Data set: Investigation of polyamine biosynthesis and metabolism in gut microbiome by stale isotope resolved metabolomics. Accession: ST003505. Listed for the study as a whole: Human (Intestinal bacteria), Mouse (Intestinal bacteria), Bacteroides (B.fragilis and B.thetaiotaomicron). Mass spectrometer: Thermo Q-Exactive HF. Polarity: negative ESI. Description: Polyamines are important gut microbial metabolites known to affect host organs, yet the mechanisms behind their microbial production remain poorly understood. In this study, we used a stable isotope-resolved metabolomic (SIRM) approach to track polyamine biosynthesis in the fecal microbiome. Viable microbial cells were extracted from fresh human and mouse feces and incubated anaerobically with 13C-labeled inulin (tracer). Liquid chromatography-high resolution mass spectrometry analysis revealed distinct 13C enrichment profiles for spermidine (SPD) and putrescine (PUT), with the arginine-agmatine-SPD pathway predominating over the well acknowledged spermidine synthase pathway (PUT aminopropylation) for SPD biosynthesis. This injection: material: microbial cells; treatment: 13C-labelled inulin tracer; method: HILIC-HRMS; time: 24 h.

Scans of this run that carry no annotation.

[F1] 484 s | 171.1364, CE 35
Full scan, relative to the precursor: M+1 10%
171.1365 / 100, 78.9568 / 10, 127.0740 / 7, 96.9579 / 3, 96.9669 / 1

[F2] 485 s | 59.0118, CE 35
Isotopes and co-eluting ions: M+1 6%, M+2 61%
59.0118 / 100, 57.9736 / 1

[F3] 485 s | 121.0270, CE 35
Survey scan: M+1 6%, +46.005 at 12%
93.0323 / 100, 121.0271 / 38, 94.0356 / 6

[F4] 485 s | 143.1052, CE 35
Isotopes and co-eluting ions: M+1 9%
143.1053 / 100, 99.9233 / 1, 99.0427 / 1, 83.0116 / 1, 100.0379 / 1, 50.0595 / 1

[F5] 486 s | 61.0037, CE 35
60.9911 / 100

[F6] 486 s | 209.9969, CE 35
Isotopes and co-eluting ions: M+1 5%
166.0522 / 100, 68.9935 / 56, 121.0269 / 37, 166.9916 / 33, 170.9852 / 15, 79.9549 / 10, 166.9718 / 9, 151.9150 / 8, 63.8832 / 8

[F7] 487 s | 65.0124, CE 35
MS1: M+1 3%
65.0124 / 100, 64.0046 / 2, 63.9905 / 1

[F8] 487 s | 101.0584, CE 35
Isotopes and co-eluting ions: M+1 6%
101.0584 / 100, 56.9938 / 10, 60.9909 / 3, 72.9787 / 1

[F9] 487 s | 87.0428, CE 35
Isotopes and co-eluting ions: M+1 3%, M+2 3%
87.0429 / 100, 53.1114 / 1

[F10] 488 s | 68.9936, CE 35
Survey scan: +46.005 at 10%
68.9936 / 100, 50.0014 / 1

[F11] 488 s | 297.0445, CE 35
149.0071 / 100, 297.0444 / 96, 264.9821 / 57, 281.0132 / 29, 265.9823 / 10, 282.9924 / 9, 150.0068 / 7, 282.0140 / 6, 223.0254 / 5, 92.9989 / 3, 74.9884 / 3

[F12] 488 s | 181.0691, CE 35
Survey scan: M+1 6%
181.0692 / 100, 101.0221 / 86, 89.0221 / 84, 71.0116 / 71, 59.0118 / 57, 163.0584 / 21, 73.0273 / 18, 85.0272 / 16, 119.0327 / 14, 131.0325 / 8, 113.0220 / 8, 83.0115 / 7, 97.0269 / 3, 149.0435 / 3, 102.0254 / 2, 90.0257 / 2, 72.0150 / 2, 87.0063 / 2, 140.1389 / 2, 55.0168 / 2

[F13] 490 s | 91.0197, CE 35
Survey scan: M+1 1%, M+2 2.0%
74.9885 / 100, 91.0198 / 30, 75.9600 / 6, 59.9653 / 5, 75.9883 / 3

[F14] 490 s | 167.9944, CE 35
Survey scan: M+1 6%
68.9936 / 100, 69.9969 / 3

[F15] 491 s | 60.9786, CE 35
60.9911 / 100

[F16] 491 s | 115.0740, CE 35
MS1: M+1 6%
115.0740 / 100, 83.0116 / 23, 71.0117 / 13, 59.0116 / 1, 103.9065 / 1, 80.0563 / 1

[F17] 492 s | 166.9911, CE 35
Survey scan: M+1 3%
68.9936 / 100, 166.9910 / 5

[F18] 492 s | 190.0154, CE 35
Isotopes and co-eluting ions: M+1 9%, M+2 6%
58.9941 / 100, 146.0255 / 43, 190.0150 / 34, 120.0431 / 25, 112.0380 / 16, 102.0537 / 15, 128.0329 / 14, 164.0327 / 11, 146.0703 / 6, 61.0185 / 6, 73.0273 / 6, 111.0061 / 5, 121.0271 / 5, 172.0495 / 4, 165.0164 / 4, 102.0811 / 4, 147.0061 / 4, 87.0063 / 4, 68.0483 / 4, 145.0956 / 3, 59.9971 / 3, 163.1103 / 2

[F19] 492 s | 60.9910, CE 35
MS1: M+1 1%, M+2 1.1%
60.9911 / 100

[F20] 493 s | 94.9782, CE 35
94.9783 / 100, 76.9678 / 51, 77.9674 / 2

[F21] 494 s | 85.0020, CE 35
85.0021 / 100, 57.9914 / 3, 68.9140 / 1, 65.9013 / 1

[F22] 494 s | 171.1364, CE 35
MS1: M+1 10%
171.1365 / 100, 78.9568 / 10, 127.0740 / 6, 96.9575 / 3

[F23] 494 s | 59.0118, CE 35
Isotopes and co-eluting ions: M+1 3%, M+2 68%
59.0118 / 100, 57.9737 / 1

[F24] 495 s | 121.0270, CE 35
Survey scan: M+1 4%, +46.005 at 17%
93.0323 / 100, 121.0271 / 39, 94.0355 / 7

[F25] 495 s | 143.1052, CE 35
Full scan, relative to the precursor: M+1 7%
143.1053 / 100, 99.0428 / 4, 83.0113 / 1, 99.9235 / 1, 92.0577 / 1, 91.0774 / 1, 67.0382 / 1

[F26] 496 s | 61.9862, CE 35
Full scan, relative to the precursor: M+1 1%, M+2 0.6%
60.9911 / 100, 61.9863 / 61

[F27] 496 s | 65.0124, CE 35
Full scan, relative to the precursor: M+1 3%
65.0124 / 100, 64.0046 / 2, 63.9906 / 1

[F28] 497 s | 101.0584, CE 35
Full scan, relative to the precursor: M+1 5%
101.0584 / 100, 56.9938 / 10, 60.9911 / 4

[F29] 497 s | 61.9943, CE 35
60.9910 / 100, 61.9863 / 68

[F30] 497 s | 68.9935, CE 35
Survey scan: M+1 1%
68.9936 / 100, 50.0017 / 1, 53.0535 / 1
